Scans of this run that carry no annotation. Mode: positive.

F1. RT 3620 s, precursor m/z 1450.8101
Peak m/z:
1371.308; 1423.569; 1426.996; 1366.108; 1029.115; 1404.086; 1381.264; 1380.248; 1431.063; 1176.505; 1300.511; 1205.427; 1388.808; 1010.271
Height:
999; 631; 311; 213; 202; 201; 192; 191; 187; 119; 110; 110; 105; 104

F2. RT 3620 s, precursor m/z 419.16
Peak m/z:
148.993; 274.979; 293.028; 127.026; 350.857; 282.824; 360.844; 274.218; 401.124; 358.907; 300.869; 332.916; 166.861; 334.794
Height:
999; 995; 536; 424; 248; 224; 118; 104; 91; 86; 77; 66; 65; 52

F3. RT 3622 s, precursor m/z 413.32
Peak m/z:
301.147; 302.103; 344.846; 352.838; 189.046; 354.927; 170.954; 218.924; 294.924; 276.848; 216.951; 376.964; 328.906
Height:
999; 169; 158; 103; 84; 78; 77; 44; 43; 41; 37; 36; 31

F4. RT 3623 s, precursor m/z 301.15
Peak m/z:
189.051; 170.985; 172.045; 190.051
Height:
999; 739; 113; 91

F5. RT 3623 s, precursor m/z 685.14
Peak m/z:
429.063; 341.096; 430.051; 355.058; 342.052; 431.029; 356.113; 343.063; 358.696; 667.484; 267.057; 548.664; 568.687; 666.612
Height:
999; 430; 339; 224; 143; 141; 59; 57; 52; 48; 46; 41; 40; 34

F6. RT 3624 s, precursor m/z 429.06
Peak m/z:
341.041; 342.015; 358.695
Height:
999; 234; 125

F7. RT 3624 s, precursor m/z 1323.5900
Peak m/z:
1294.717; 1321.994; 571.303; 1301.851; 955.792; 1223.215; 1300.940; 1268.305; 1209.230; 1227.125; 1218.587; 1304.588; 1149.381; 1174.376
Height:
999; 716; 266; 174; 170; 151; 146; 132; 131; 130; 128; 119; 112; 106

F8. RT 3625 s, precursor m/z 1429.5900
Peak m/z:
1401.500; 1381.466; 1409.194; 1405.792; 1376.746; 1402.459; 1416.631; 1409.891; 1396.827; 1251.340; 1362.309; 984.398; 1217.263; 1064.528
Height:
999; 779; 691; 629; 605; 483; 118; 110; 105; 94; 86; 72; 70; 66

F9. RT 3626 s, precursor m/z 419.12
Peak m/z:
148.967; 275.014; 292.962; 127.088; 282.830; 274.332; 350.918; 360.933; 166.970; 358.868; 401.287; 302.903; 372.924; 301.015
Height:
999; 897; 496; 406; 350; 306; 211; 139; 97; 91; 88; 66; 65; 61

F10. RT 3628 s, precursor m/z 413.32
Peak m/z:
301.132; 302.167; 344.869; 170.915; 188.933; 354.919; 352.872; 216.939; 395.228; 328.825; 377.116
Height:
999; 160; 126; 103; 103; 79; 76; 43; 39; 32; 31

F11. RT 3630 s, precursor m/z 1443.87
Peak m/z:
1416.454; 1395.448; 1383.405; 1347.649; 1418.443; 1272.076; 1411.946; 1328.053; 1441.312; 742.662; 1424.780; 1407.598; 503.362; 1406.561
Height:
999; 932; 860; 438; 207; 191; 160; 117; 112; 108; 103; 101; 100; 88

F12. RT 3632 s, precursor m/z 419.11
Peak m/z:
148.927; 275.010; 293.031; 126.916; 282.900; 350.880; 360.881; 166.940; 334.820; 281.825; 302.920; 358.869; 401.146; 300.849
Height:
999; 930; 543; 435; 255; 213; 132; 74; 73; 71; 62; 60; 60; 58

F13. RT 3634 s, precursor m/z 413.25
Peak m/z:
301.138; 344.913; 302.196; 189.046; 352.854; 170.891; 354.929; 216.959; 276.828; 395.209; 353.841; 218.870; 294.870
Height:
999; 175; 141; 135; 94; 84; 76; 43; 39; 38; 38; 36; 34

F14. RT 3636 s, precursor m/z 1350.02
Peak m/z:
1311.679; 685.382; 1330.045; 1326.227; 1324.923; 1280.092; 1308.803; 1242.065; 1339.430; 726.965; 1273.801; 1299.043; 1330.943; 1218.545
Height:
999; 499; 334; 212; 206; 203; 199; 182; 174; 162; 161; 161; 147; 142

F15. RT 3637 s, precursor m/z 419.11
Peak m/z:
274.888; 148.903; 293.080; 127.024; 350.834; 282.789; 274.221; 360.891; 401.156; 358.763; 300.802; 166.964; 332.818; 302.765
Height:
999; 967; 553; 436; 228; 219; 154; 151; 70; 69; 52; 48; 47; 46

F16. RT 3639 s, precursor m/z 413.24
Peak m/z:
301.126; 302.187; 344.780; 189.057; 170.881; 354.938; 352.882; 328.679; 395.217; 216.979; 296.901
Height:
999; 162; 147; 117; 98; 94; 82; 54; 48; 42; 35

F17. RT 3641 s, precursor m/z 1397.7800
Peak m/z:
1371.509; 1286.350; 1361.032; 1335.315; 706.524; 1375.314; 1305.645; 1350.603; 1203.569; 1372.794; 1367.326; 1377.747; 1337.404; 1219.632
Height:
999; 631; 549; 450; 442; 410; 299; 290; 277; 250; 236; 225; 224; 206

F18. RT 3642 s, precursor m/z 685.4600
Peak m/z:
429.062; 341.051; 430.040; 431.100; 355.148; 342.106; 342.959; 356.191; 568.766; 267.060; 570.813; 281.138; 358.732; 548.679
Height:
999; 389; 320; 197; 183; 117; 60; 58; 54; 46; 34; 34; 32; 32

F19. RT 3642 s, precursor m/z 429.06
Peak m/z:
341.000; 342.044
Height:
999; 266

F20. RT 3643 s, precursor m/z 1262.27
Peak m/z:
1243.837; 1242.183; 1226.470; 1204.013; 1153.088; 1010.282; 783.547; 1193.313; 717.021; 1144.389; 1220.174; 1088.499; 841.723; 1064.647
Height:
999; 611; 532; 485; 441; 432; 403; 391; 384; 376; 376; 375; 373; 365

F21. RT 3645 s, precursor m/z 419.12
Peak m/z:
148.943; 275.010; 293.032; 127.094; 350.822; 282.887; 360.838; 358.885; 300.915; 225.022; 334.820; 281.868; 332.780; 401.259
Height:
999; 892; 479; 355; 222; 221; 139; 90; 71; 70; 61; 56; 50; 49

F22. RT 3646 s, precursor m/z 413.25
Peak m/z:
301.107; 302.225; 352.801; 189.015; 344.866; 354.868; 170.871; 216.993; 276.842; 296.916; 395.174
Height:
999; 140; 100; 99; 92; 86; 76; 39; 37; 32; 32

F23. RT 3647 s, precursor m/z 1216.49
Peak m/z:
1193.927; 1179.683; 1197.875; 1203.277; 987.103; 1073.697; 1198.996; 1040.419; 1205.450; 1075.472; 1127.606; 880.320; 1189.037; 1066.931
Height:
999; 683; 599; 506; 479; 459; 450; 434; 422; 390; 306; 295; 294; 292

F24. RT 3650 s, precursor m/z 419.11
Peak m/z:
149.002; 274.963; 293.123; 127.009; 282.798; 350.932; 274.310; 360.954; 332.865; 358.889; 401.244; 334.738; 281.837; 290.945
Height:
999; 963; 490; 474; 248; 207; 193; 133; 82; 70; 59; 57; 56; 55

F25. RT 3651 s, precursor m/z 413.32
Peak m/z:
301.130; 302.226; 344.865; 188.936; 352.879; 170.993; 354.793; 296.680; 276.915; 216.995; 328.841
Height:
999; 137; 136; 83; 81; 77; 68; 43; 39; 38; 32

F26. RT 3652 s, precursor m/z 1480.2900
Peak m/z:
1452.082; 1455.663; 1456.398; 1420.725; 1436.785; 1413.733; 1284.122; 983.661; 596.563; 1458.060; 1376.370; 1460.475; 1274.337; 1421.329
Height:
999; 405; 377; 145; 123; 89; 81; 73; 72; 70; 67; 62; 56; 52

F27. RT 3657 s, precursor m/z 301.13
Peak m/z:
189.025; 170.984; 171.984; 189.978
Height:
999; 916; 145; 94

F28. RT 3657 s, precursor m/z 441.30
Peak m/z:
315.143; 384.077; 372.844; 382.915; 423.193; 326.881; 324.956; 380.852; 258.788; 322.843; 316.216; 384.757; 328.168; 304.850
Height:
999; 430; 362; 280; 232; 170; 158; 152; 151; 142; 125; 108; 98; 96

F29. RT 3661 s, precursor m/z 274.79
Peak m/z:
149.055; 126.867; 85.114; 207.144; 217.011; 205.885
Height:
999; 389; 323; 140; 94; 48

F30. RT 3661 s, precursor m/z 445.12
Peak m/z:
429.138; 386.896; 427.262; 384.867; 376.837; 341.121; 358.835; 428.484; 328.830; 398.957; 262.884; 308.754; 326.923; 307.855
Height:
999; 198; 173; 147; 134; 120; 82; 81; 81; 80; 80; 72; 66; 42

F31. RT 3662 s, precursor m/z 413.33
Peak m/z:
301.155; 302.120; 344.784; 171.020; 189.042; 354.832; 352.851; 276.805; 216.985; 328.875; 294.981; 377.038; 353.822
Height:
999; 184; 130; 112; 101; 91; 80; 52; 44; 43; 41; 34; 32

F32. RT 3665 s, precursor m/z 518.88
Peak m/z:
281.080; 503.093; 298.823; 415.092; 221.206
Height:
999; 451; 164; 63; 37

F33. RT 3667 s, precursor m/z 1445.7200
Peak m/z:
1255.093; 1398.200; 772.749; 1421.268; 1414.918; 900.177; 1343.717; 1314.810; 1043.184; 869.453; 1249.736; 761.146; 837.210; 1277.847
Height:
999; 180; 177; 149; 110; 101; 94; 85; 76; 63; 58; 55; 54; 53

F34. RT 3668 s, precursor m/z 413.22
Peak m/z:
301.175; 302.266; 344.765; 188.900; 170.991; 352.961; 354.815; 216.973; 395.225; 276.835; 294.852; 296.923; 328.884
Height:
999; 166; 150; 97; 79; 79; 66; 53; 53; 46; 41; 40; 33

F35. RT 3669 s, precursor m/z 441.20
Peak m/z:
315.197; 372.924; 384.136; 382.928; 422.834; 380.853; 316.269; 324.983; 356.794; 326.954; 404.991; 354.815; 394.970; 372.083
Height:
999; 453; 419; 311; 229; 218; 189; 172; 155; 151; 150; 146; 134; 134

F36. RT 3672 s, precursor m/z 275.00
Peak m/z:
149.038; 126.970; 85.036
Height:
999; 543; 144

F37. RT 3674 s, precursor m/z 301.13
Peak m/z:
188.960; 170.986; 172.102; 190.102
Height:
999; 826; 102; 54

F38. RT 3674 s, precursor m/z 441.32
Peak m/z:
315.124; 384.177; 372.863; 382.992; 326.843; 423.151; 394.918; 316.227; 380.849; 324.896; 405.066; 424.261; 328.112; 304.898
Height:
999; 591; 450; 398; 331; 265; 220; 211; 209; 189; 185; 172; 165; 156

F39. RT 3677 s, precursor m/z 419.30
Peak m/z:
274.969; 148.933; 126.999; 293.042; 274.215; 350.823; 282.781; 360.824; 358.738; 401.142; 167.007; 300.841; 351.850; 334.865
Height:
999; 991; 508; 482; 275; 218; 201; 98; 74; 73; 72; 62; 53; 46

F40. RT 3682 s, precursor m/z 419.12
Peak m/z:
274.783; 148.999; 293.048; 126.970; 282.837; 350.802; 360.733; 300.833; 351.735; 401.236; 167.057; 281.931; 302.813; 358.926
Height:
999; 900; 410; 388; 242; 187; 98; 78; 75; 74; 69; 53; 51; 48

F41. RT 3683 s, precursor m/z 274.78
Peak m/z:
149.082; 84.888; 126.988; 257.248; 80.878; 159.176
Height:
999; 297; 297; 255; 65; 31

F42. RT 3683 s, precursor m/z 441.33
Peak m/z:
315.124; 372.705; 384.128; 382.859; 423.096; 326.750; 381.052; 385.173; 394.937; 324.888; 424.214; 316.206; 322.917; 304.915
Height:
999; 549; 524; 383; 362; 297; 224; 187; 185; 183; 169; 159; 150; 129

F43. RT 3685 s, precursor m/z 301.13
Peak m/z:
170.956; 188.945; 190.033; 152.908; 172.036
Height:
999; 910; 113; 53; 44

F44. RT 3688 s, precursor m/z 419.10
Peak m/z:
274.831; 148.996; 293.020; 126.970; 282.821; 350.989; 360.850; 358.951; 167.000; 281.876; 300.944; 302.864; 349.835; 332.799
Height:
999; 890; 516; 448; 230; 214; 164; 97; 81; 79; 60; 55; 54; 53

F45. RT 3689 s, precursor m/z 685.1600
Peak m/z:
429.089; 341.040; 430.064; 355.074; 342.029; 431.043; 343.095; 267.022; 548.736; 356.155; 666.969; 324.975; 281.134; 445.040
Height:
999; 410; 359; 202; 145; 132; 67; 57; 45; 43; 41; 39; 36; 32

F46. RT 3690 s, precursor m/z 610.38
Peak m/z:
355.051; 356.162; 267.042; 281.037; 371.036; 542.850; 221.090
Height:
999; 218; 127; 75; 51; 39; 37

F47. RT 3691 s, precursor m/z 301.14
Peak m/z:
188.994; 170.995; 172.026; 190.054
Height:
999; 807; 136; 56

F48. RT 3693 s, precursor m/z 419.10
Peak m/z:
274.839; 148.935; 293.067; 127.081; 282.766; 350.806; 401.040; 302.927; 360.890; 358.978; 300.847; 224.933; 166.929; 334.820
Height:
999; 748; 421; 280; 154; 117; 68; 66; 61; 52; 48; 47; 45; 45

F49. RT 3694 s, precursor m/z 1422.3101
Peak m/z:
1405.047; 1049.067; 1400.584; 1411.998; 1402.305; 1097.392; 1394.783; 1191.366; 1375.772; 1372.493; 1397.183; 1170.659; 868.495; 1322.188
Height:
999; 783; 653; 635; 602; 582; 581; 580; 537; 500; 429; 398; 378; 378

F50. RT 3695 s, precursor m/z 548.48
Peak m/z:
475.266; 305.168; 432.656; 531.151; 412.845; 480.774; 530.211; 435.123; 490.913; 430.795; 419.035; 323.040; 412.015; 462.814
Height:
999; 212; 185; 171; 117; 106; 84; 77; 69; 64; 61; 59; 51; 47

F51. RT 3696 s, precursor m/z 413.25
Peak m/z:
301.160; 302.246; 344.890; 352.759; 189.024; 170.924; 354.818; 395.085; 276.852; 377.125; 216.939; 353.853; 218.976; 296.971
Height:
999; 146; 134; 107; 94; 83; 75; 73; 58; 43; 42; 41; 40; 40

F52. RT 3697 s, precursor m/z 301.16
Peak m/z:
170.984; 189.013; 171.959; 190.091; 153.064
Height:
999; 996; 105; 52; 42

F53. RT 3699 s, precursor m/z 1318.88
Peak m/z:
1281.547; 1182.600; 1272.378; 1215.444; 1179.829; 1299.346; 1248.845; 932.027; 1188.501; 1098.413; 1070.492; 1185.901; 1199.234; 1154.029
Height:
999; 876; 584; 504; 472; 449; 372; 371; 347; 341; 340; 312; 302; 296

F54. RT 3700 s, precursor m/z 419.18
Peak m/z:
274.769; 148.916; 293.025; 127.075; 282.888; 350.859; 360.913; 401.032; 300.933; 166.879; 282.039; 358.931; 302.845; 373.019
Height:
999; 858; 366; 340; 234; 154; 78; 71; 66; 57; 53; 53; 48; 42

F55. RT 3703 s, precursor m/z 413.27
Peak m/z:
301.145; 302.247; 344.724; 352.770; 189.046; 170.948; 354.904; 395.124; 216.933; 328.860; 276.791
Height:
999; 168; 135; 100; 95; 77; 77; 39; 34; 34; 31

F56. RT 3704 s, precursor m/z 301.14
Peak m/z:
170.960; 189.008; 189.981; 171.981
Height:
999; 990; 196; 71

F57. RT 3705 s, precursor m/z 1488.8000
Peak m/z:
1448.906; 1372.199; 1313.419; 1387.234; 1463.958; 1441.817; 1217.370; 1456.951; 1471.200; 1320.307; 1169.449; 530.560; 1101.214; 1333.776
Height:
999; 174; 133; 130; 122; 87; 85; 85; 78; 74; 66; 59; 57; 56

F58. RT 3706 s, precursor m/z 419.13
Peak m/z:
275.015; 148.957; 293.111; 126.961; 274.250; 282.854; 350.914; 360.894; 166.951; 300.946; 358.873; 401.222; 360.091; 281.930
Height:
999; 863; 492; 425; 257; 247; 173; 84; 76; 74; 70; 67; 60; 58

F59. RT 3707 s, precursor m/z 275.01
Peak m/z:
149.005; 126.990; 85.059
Height:
999; 323; 165

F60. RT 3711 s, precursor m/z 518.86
Peak m/z:
281.098; 502.949; 298.849; 341.236
Height:
999; 405; 102; 41

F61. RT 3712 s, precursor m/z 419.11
Peak m/z:
148.927; 274.951; 126.985; 293.014; 274.274; 282.897; 351.060; 360.926; 358.858; 334.796; 302.846; 166.958; 300.872; 401.168
Height:
999; 904; 489; 488; 260; 237; 165; 111; 104; 83; 72; 68; 53; 52

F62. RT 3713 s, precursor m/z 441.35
Peak m/z:
315.211; 372.736; 384.294; 423.106; 382.891; 380.925; 324.835; 322.700; 326.903; 316.222; 424.074; 404.933; 328.094; 258.729
Height:
999; 522; 452; 316; 267; 203; 200; 196; 186; 184; 141; 134; 131; 126

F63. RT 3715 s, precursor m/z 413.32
Peak m/z:
301.126; 302.146; 344.817; 352.894; 189.074; 355.016; 170.927; 216.903; 296.854; 276.921; 219.028; 328.870; 294.849; 395.182
Height:
999; 157; 139; 119; 101; 89; 87; 63; 47; 44; 38; 36; 34; 33

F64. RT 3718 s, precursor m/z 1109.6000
Peak m/z:
1091.871; 1040.338; 1092.614; 1071.726; 1011.514; 1041.106; 972.644; 992.377; 990.578; 778.422; 780.366; 1065.995; 1079.423; 763.422
Height:
999; 756; 577; 513; 373; 373; 361; 335; 333; 295; 281; 271; 269; 236

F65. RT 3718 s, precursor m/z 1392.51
Peak m/z:
1348.689; 1368.800; 1372.406; 1355.464; 1257.443; 1074.125; 1298.934; 1374.169; 1209.618; 1322.001; 1369.786; 1181.296; 1367.819; 1347.413
Height:
999; 460; 356; 262; 239; 215; 214; 185; 159; 153; 148; 134; 130; 116

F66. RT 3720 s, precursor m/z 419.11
Peak m/z:
274.962; 149.018; 293.017; 126.946; 282.868; 350.922; 274.218; 360.877; 358.940; 302.798; 166.886; 300.821; 334.840; 401.114
Height:
999; 951; 464; 406; 270; 210; 147; 112; 90; 65; 65; 62; 55; 52

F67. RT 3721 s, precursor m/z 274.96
Peak m/z:
148.954; 127.073; 84.995; 206.924
Height:
999; 954; 341; 41

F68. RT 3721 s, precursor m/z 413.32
Peak m/z:
301.101; 302.137; 344.893; 189.009; 354.962; 352.856; 170.993; 328.911; 296.848; 276.872; 294.775; 395.170; 218.923
Height:
999; 148; 129; 106; 85; 84; 75; 50; 43; 42; 40; 38; 31

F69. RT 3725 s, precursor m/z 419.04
Peak m/z:
149.020; 275.005; 293.157; 126.974; 274.340; 282.929; 350.879; 358.880; 360.881; 166.859; 401.308; 281.917; 334.890; 300.918
Height:
999; 805; 496; 450; 333; 232; 152; 84; 76; 66; 63; 50; 44; 42

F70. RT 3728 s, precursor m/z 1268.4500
Peak m/z:
1249.311; 1212.200; 1250.262; 1237.120; 1172.284; 1158.667; 1153.042; 1224.922; 1131.462; 605.388; 1047.474; 1080.231; 1179.223; 860.739
Height:
999; 897; 739; 737; 689; 575; 493; 404; 398; 381; 348; 335; 316; 291

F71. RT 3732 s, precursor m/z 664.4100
Peak m/z:
608.328; 552.304; 607.320; 551.261
Height:
999; 344; 237; 129

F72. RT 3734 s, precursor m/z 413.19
Peak m/z:
301.152; 302.086; 344.844; 171.000; 189.021; 354.840; 352.879; 353.909; 328.874; 216.999; 276.885; 296.956; 326.962
Height:
999; 120; 102; 97; 80; 79; 66; 41; 41; 35; 35; 32; 30

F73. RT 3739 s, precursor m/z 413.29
Peak m/z:
301.161; 302.152; 344.914; 189.066; 352.802; 170.921; 354.841; 276.970; 216.976; 294.941; 328.922; 353.798
Height:
999; 153; 118; 112; 100; 96; 69; 49; 47; 40; 35; 32

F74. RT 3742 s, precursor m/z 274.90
Peak m/z:
149.056; 206.877; 126.969; 84.909
Height:
999; 291; 273; 111

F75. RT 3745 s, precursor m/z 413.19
Peak m/z:
301.189; 302.111; 188.932; 344.874; 352.826; 170.898; 354.800; 216.858; 276.959; 353.836; 328.936
Height:
999; 150; 147; 135; 80; 78; 77; 48; 39; 39; 34

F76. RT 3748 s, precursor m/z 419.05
Peak m/z:
274.913; 149.012; 293.021; 127.025; 282.889; 274.269; 350.814; 360.833; 358.959; 401.129; 300.834; 302.836; 281.908; 167.007
Height:
999; 895; 514; 449; 278; 166; 160; 90; 65; 62; 53; 53; 53; 50

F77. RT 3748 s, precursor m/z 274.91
Peak m/z:
149.017; 126.929; 85.038; 206.954; 177.938
Height:
999; 375; 185; 62; 41

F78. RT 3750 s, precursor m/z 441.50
Peak m/z:
315.222; 384.109; 384.944; 382.894; 372.821; 326.914; 423.253; 380.785; 322.970; 304.854; 324.937; 258.749; 316.264; 328.078
Height:
999; 452; 427; 394; 390; 300; 271; 252; 193; 153; 143; 134; 122; 108

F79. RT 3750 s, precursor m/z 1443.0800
Peak m/z:
1418.653; 1321.206; 1315.184; 1424.131; 1326.446; 1381.882; 1375.123; 1328.775; 1395.356; 1343.949; 1298.772; 1158.617; 1425.752; 1249.158
Height:
999; 283; 199; 147; 146; 123; 123; 120; 119; 118; 106; 103; 100; 99

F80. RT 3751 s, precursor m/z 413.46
Peak m/z:
301.129; 302.204; 344.891; 352.792; 189.038; 170.897; 354.908; 328.947; 276.827; 376.890; 216.865; 353.960
Height:
999; 183; 131; 111; 105; 96; 72; 59; 48; 37; 35; 32

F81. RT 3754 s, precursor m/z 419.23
Peak m/z:
275.015; 148.924; 292.985; 126.997; 282.893; 350.796; 360.836; 281.925; 358.833; 401.151; 334.872; 167.025; 300.877; 351.984
Height:
999; 993; 568; 460; 246; 166; 131; 80; 75; 74; 74; 64; 56; 56

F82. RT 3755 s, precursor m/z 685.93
Peak m/z:
429.066; 341.076; 430.069; 355.124; 431.104; 342.075; 343.036; 267.102; 356.168; 550.737; 568.667; 570.666; 281.044; 548.670
Height:
999; 392; 355; 207; 174; 136; 74; 62; 54; 44; 41; 33; 33; 33

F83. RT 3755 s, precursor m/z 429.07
Peak m/z:
341.041; 342.020; 358.848; 358.213
Height:
999; 205; 103; 42

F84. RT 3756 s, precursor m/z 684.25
Peak m/z:
429.023; 341.009; 430.046; 355.118; 666.244; 342.145; 566.747; 267.006; 546.762; 281.126; 614.656; 356.125; 358.762; 568.763
Height:
999; 463; 266; 185; 128; 109; 70; 68; 62; 45; 43; 43; 41; 40

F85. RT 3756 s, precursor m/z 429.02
Peak m/z:
341.063; 342.081; 358.765
Height:
999; 221; 134

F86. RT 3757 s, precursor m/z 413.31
Peak m/z:
301.147; 302.181; 344.854; 354.917; 189.027; 170.887; 352.866; 216.953; 328.948; 276.913; 294.817; 296.868
Height:
999; 155; 145; 90; 87; 87; 74; 54; 45; 40; 38; 34

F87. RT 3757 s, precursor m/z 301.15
Peak m/z:
170.942; 188.901; 190.085
Height:
999; 976; 168

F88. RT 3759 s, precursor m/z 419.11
Peak m/z:
274.781; 148.952; 126.993; 293.001; 282.842; 350.839; 360.937; 359.018; 401.179; 281.851; 358.168; 167.059; 302.841; 290.871
Height:
999; 903; 453; 436; 177; 174; 98; 81; 68; 55; 51; 46; 45; 40

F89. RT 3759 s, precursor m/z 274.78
Peak m/z:
149.013; 85.172; 127.182; 201.164; 256.990
Height:
999; 210; 141; 49; 31

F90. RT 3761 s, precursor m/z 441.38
Peak m/z:
315.142; 372.808; 384.132; 382.914; 380.944; 423.201; 384.925; 258.784; 326.817; 322.850; 316.263; 382.147; 405.002; 394.926
Height:
999; 444; 386; 292; 249; 215; 212; 196; 171; 162; 139; 130; 125; 116

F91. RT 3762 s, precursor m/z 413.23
Peak m/z:
301.122; 344.802; 302.164; 189.025; 352.830; 354.876; 170.901; 395.098; 328.851; 326.894; 294.925; 276.931; 296.852
Height:
999; 158; 155; 102; 97; 90; 69; 52; 42; 42; 39; 36; 33

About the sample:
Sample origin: Pelagomonas sp.
Mass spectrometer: LTQ XL
Preparation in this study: Total lipid extracts of phytoplankton cultures analysed by LC-MS on an LTQ XL in positive ion mode.
Run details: extract: total lipid extract; strain: CCMP1756; medium: iron-free medium; method: LTQ XL, positive mode
Data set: Eukaryotic marine phytoplankton cultures total lipid extracts positive mode
Keywords: intact polar lipids, eukaryotic marine phytoplankton, phytoplankton cultures, lipids
